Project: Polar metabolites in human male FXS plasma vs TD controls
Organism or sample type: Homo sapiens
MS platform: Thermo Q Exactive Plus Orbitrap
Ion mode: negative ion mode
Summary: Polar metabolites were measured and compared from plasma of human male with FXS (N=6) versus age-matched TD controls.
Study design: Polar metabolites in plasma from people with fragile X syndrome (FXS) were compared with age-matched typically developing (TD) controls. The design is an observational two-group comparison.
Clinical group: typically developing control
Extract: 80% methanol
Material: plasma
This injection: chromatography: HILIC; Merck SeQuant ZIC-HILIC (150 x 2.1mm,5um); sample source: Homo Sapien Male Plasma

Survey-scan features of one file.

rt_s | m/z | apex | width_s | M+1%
9 | 106.040 | 1.1e7 | 20 | -
18 | 134.046 | 6.1e6 | 9 | -
24 | 134.046 | 5.9e6 | 6 | -
25 | 91.029 | 1.6e6 | 36 | -
25 | 131.035 | 8.8e5 | 9 | 10
28 | 134.046 | 5.8e6 | 6 | -
43 | 134.046 | 6.0e6 | 13 | -
48 | 94.979 | 9.0e6 | 14 | -
48 | 134.046 | 5.6e6 | 6 | -
53 | 91.029 | 1.6e6 | 9 | -
53 | 131.035 | 9.4e5 | 6 | -
60 | 131.035 | 9.9e5 | 7 | -
64 | 134.035 | 9.5e5 | 12 | -
64 | 131.035 | 8.8e5 | 6 | -
66 | 94.979 | 9.0e6 | 10 | -
74 | 106.040 | 1.1e7 | 17 | -
74 | 91.029 | 1.4e6 | 26 | -
80 | 134.046 | 5.9e6 | 12 | -
82 | 128.034 | 9.9e5 | 156 | -
87 | 134.046 | 5.6e6 | 13 | -
87 | 76.969 | 2.8e6 | 88 | -
89 | 172.957 | 4.0e6 | 49 | -
96 | 91.029 | 1.1e6 | 12 | -
100 | 154.946 | 1.7e6 | 16 | -
105 | 106.040 | 1.3e7 | 50 | -
105 | 131.035 | 1.5e6 | 7 | -
106 | 465.305 | 1.2e6 | 7 | 30
108 | 557.458 | 1.6e6 | 12 | 43
109 | 278.226 | 1.8e6 | 7 | 37
109 | 473.283 | 9.4e6 | 7 | 29
110 | 311.169 | 1.5e7 | 9 | 20
110 | 297.244 | 1.5e7 | 11 | 40
110 | 325.184 | 1.4e7 | 9 | 19
110 | 339.200 | 6.7e6 | 10 | 21
110 | 265.148 | 2.6e6 | 8 | 18
110 | 247.199 | 1.9e6 | 10 | 7
110 | 288.238 | 1.7e6 | 9 | 48
110 | 577.484 | 1.7e6 | 12 | 44
110 | 286.223 | 1.6e6 | 10 | 39
111 | 297.153 | 6.0e6 | 7 | 16
111 | 295.228 | 2.1e6 | 11 | 38
111 | 287.231 | 2.1e6 | 10 | 46
111 | 259.199 | 1.2e6 | 9 | 46
112 | 296.236 | 6.4e6 | 9 | 36
112 | 575.469 | 2.1e6 | 13 | 42
112 | 573.453 | 1.5e6 | 11 | 42
112 | 246.191 | 1.4e6 | 10 | 28
112 | 224.178 | 9.3e5 | 9 | 34
112 | 327.233 | 8.4e5 | 8 | 27
112 | 250.194 | 8.3e5 | 6 | 30
112 | 267.197 | 8.2e5 | 10 | -
112 | 283.264 | 2.6e7 | 9 | 20
112 | 595.495 | 1.4e7 | 11 | 39
112 | 495.406 | 2.6e6 | 10 | 32
112 | 222.162 | 2.6e6 | 10 | 28
112 | 591.464 | 2.0e6 | 11 | 34
112 | 303.233 | 1.8e6 | 10 | 33
112 | 260.207 | 1.3e6 | 9 | -
113 | 281.249 | 7.1e7 | 10 | 20
113 | 279.233 | 3.8e7 | 10 | 18
113 | 367.158 | 1.9e7 | 8 | 22
113 | 593.479 | 6.6e6 | 12 | 44
113 | 539.432 | 6.2e6 | 12 | 35
113 | 269.212 | 5.5e6 | 11 | 32
113 | 445.333 | 2.7e6 | 11 | 30
113 | 842.557 | 2.0e6 | 16 | 52
113 | 493.390 | 1.9e6 | 10 | 29
113 | 447.348 | 1.6e6 | 12 | -
113 | 521.422 | 1.6e6 | 10 | 30
113 | 519.406 | 1.6e6 | 11 | 32
113 | 567.463 | 1.5e6 | 10 | 37
113 | 517.390 | 1.4e6 | 9 | 37
113 | 246.905 | 1.3e6 | 6 | -
113 | 244.908 | 1.1e6 | 7 | -
113 | 269.249 | 1.1e6 | 10 | 23
113 | 271.228 | 9.1e5 | 11 | -
113 | 537.416 | 4.3e6 | 10 | 36
113 | 491.375 | 1.3e6 | 11 | 30
113 | 449.364 | 1.3e6 | 10 | 29
113 | 473.364 | 9.1e5 | 11 | 30
113 | 245.183 | 8.7e5 | 8 | 42
115 | 277.217 | 6.3e6 | 10 | 17
115 | 369.174 | 6.1e6 | 9 | 21
115 | 233.183 | 3.2e6 | 9 | 32
115 | 268.205 | 3.1e6 | 10 | 41
115 | 397.205 | 1.9e6 | 8 | 21
115 | 232.175 | 1.1e6 | 12 | 37
115 | 258.191 | 9.9e5 | 10 | 37
115 | 255.233 | 5.6e7 | 10 | 18
115 | 253.217 | 5.5e6 | 10 | 18
115 | 467.374 | 4.3e6 | 11 | 33
115 | 248.080 | 3.9e6 | 9 | 36
115 | 463.343 | 2.0e6 | 12 | 31
115 | 511.401 | 1.4e6 | 11 | 30
115 | 425.364 | 9.7e5 | 10 | 35
116 | 227.201 | 7.9e6 | 10 | 16
116 | 241.217 | 1.4e6 | 10 | 17
116 | 223.170 | 1.4e6 | 10 | -
116 | 844.571 | 1.1e6 | 14 | -
116 | 231.168 | 1.1e6 | 10 | 48
